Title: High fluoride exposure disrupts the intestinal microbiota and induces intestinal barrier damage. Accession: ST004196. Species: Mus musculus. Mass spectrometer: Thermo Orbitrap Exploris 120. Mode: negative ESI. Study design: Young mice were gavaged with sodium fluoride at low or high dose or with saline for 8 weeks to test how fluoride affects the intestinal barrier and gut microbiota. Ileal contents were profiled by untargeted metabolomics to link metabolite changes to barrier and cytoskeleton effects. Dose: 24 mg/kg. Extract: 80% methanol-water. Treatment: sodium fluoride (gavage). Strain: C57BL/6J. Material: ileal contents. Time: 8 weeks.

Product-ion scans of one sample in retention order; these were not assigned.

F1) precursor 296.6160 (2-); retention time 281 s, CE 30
296.6161:100 496.2720:3 96.9599:3 497.2767:1

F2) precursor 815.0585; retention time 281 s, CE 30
407.2782:100 406.2667:64 405.2635:58 408.2823:5

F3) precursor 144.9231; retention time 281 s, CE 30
100.9334:100 101.9335:3 144.9229:2

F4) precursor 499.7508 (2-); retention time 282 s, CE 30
296.6163:100 295.6085:23 297.1178:14 296.1108:7

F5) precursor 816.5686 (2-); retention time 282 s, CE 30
407.2782:100 408.2819:39 406.2672:5 405.2639:3

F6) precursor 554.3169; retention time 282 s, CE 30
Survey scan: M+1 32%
164.0714:100 509.2043:31 404.2776:11 463.1980:9 461.1827:9 147.0451:9

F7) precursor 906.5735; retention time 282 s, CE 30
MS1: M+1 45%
498.2879:100 499.2928:15 500.2928:6 497.2751:3 499.1684:2 501.3308:2

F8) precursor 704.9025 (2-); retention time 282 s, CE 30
296.6162:100 297.1180:29 297.6159:8 295.6087:4 296.1110:2

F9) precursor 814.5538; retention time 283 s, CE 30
405.2632:100 407.2787:52 406.2667:47 408.2825:11

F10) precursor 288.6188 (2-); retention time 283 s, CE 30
288.6188:100 96.9599:3 480.2780:3 481.2824:1

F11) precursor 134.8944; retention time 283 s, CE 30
134.8943:100 134.8656:5 134.9213:1 134.9156:1

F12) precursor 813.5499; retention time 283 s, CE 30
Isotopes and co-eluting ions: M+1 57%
405.2633:100 407.2789:28 406.2670:5

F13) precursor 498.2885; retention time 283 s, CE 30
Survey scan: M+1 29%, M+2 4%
498.2876:100 498.4793:1 498.4403:1 498.0947:1

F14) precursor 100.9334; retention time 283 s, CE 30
100.9334:100 73.0294:1

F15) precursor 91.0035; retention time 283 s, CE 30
44.9981:100

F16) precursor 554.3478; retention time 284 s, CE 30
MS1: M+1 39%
554.3437:100 164.0713:8 509.2039:2 404.2799:1 461.1832:1 463.1965:1 147.0453:1 508.3416:1

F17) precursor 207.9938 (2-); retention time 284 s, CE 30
79.9572:100 168.0154:86 207.9937:49 336.0299:46 200.9858:16 168.5170:15 121.0292:11 337.0334:9 256.0732:9 215.0012:5 80.9651:5 199.0062:4 335.0226:4

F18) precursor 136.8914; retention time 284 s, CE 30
136.8914:100 93.0345:2 92.9046:1

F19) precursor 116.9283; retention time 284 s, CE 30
116.9283:100 99.9256:1 73.0294:1

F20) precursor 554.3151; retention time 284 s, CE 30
164.0713:100 509.2021:18 404.2794:11 508.3405:10 463.1906:8 147.0451:6

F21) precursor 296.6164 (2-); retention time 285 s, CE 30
298.1171:100 296.6165:72 96.9599:30 497.2750:26 496.2744:10 498.2782:6 134.8949:4

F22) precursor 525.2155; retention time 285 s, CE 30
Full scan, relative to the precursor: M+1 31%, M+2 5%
152.9955:100 116.9283:35 437.2665:32 438.2698:20 78.9589:13 96.9600:6 153.9990:5 171.0061:4

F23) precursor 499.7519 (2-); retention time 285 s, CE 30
296.6162:100 297.1180:21 295.6086:11 425.3048:6 296.1104:5 297.6164:3 469.2956:3

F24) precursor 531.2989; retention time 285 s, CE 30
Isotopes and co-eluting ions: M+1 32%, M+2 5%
531.2975:100 59.0342:4 59.0301:1

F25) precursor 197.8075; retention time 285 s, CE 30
197.8076:100 162.8389:62 160.8419:23

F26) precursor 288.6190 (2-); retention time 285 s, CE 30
288.6187:100 96.9599:3 480.2782:3 481.2808:1

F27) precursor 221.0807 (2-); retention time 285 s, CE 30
71.0502:100 221.0832:98 69.0345:45 96.9600:36 121.0293:32 177.0919:29 149.0970:27 134.0372:25 345.2097:22 147.0084:17 77.0396:7 107.0503:4 105.0345:4 346.2120:4 188.0353:3 147.0815:3 175.0760:2

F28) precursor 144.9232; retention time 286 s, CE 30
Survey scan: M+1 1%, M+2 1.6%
100.9334:100 101.9336:3

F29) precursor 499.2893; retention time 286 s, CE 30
425.3049:100 469.2943:34 297.1179:20 296.1114:10 96.9602:8

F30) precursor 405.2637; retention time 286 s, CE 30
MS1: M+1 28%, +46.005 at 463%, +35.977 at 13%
405.2628:100 387.2523:1

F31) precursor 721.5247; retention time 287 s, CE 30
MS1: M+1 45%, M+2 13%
313.2377:100 314.2408:7 255.2323:4

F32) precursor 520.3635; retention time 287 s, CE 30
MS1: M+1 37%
520.3625:100 130.0871:9

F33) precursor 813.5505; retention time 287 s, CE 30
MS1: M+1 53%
405.2630:100 407.2783:26 406.2667:9 425.2901:2

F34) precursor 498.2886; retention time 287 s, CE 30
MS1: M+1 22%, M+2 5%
498.2874:100 425.3031:1

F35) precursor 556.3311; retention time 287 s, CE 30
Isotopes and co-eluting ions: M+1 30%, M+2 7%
556.3359:100 164.0714:5 510.2059:4 520.3640:3 165.0750:3 511.1999:2 464.1975:1 102.9334:1 147.0451:1 462.1869:1 463.1825:1

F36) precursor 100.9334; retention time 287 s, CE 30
100.9334:100 73.0293:1

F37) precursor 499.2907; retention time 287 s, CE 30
499.2974:100 425.3050:7 297.1182:3 469.2935:3 463.3051:2 296.1100:1 96.9600:1

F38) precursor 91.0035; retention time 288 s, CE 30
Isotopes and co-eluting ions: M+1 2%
44.9981:100

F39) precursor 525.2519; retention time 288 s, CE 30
96.9599:100 152.9956:39 525.2476:27 116.9283:17 438.2701:12 437.2668:7 78.9589:5 153.9992:4

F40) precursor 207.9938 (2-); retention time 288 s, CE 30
79.9572:100 168.0154:96 207.9938:53 336.0300:49 200.9861:17 168.5168:13 256.0735:11 121.0290:11 337.0339:9 80.9654:6 199.0059:6 215.0018:4 335.0237:3 336.0819:2
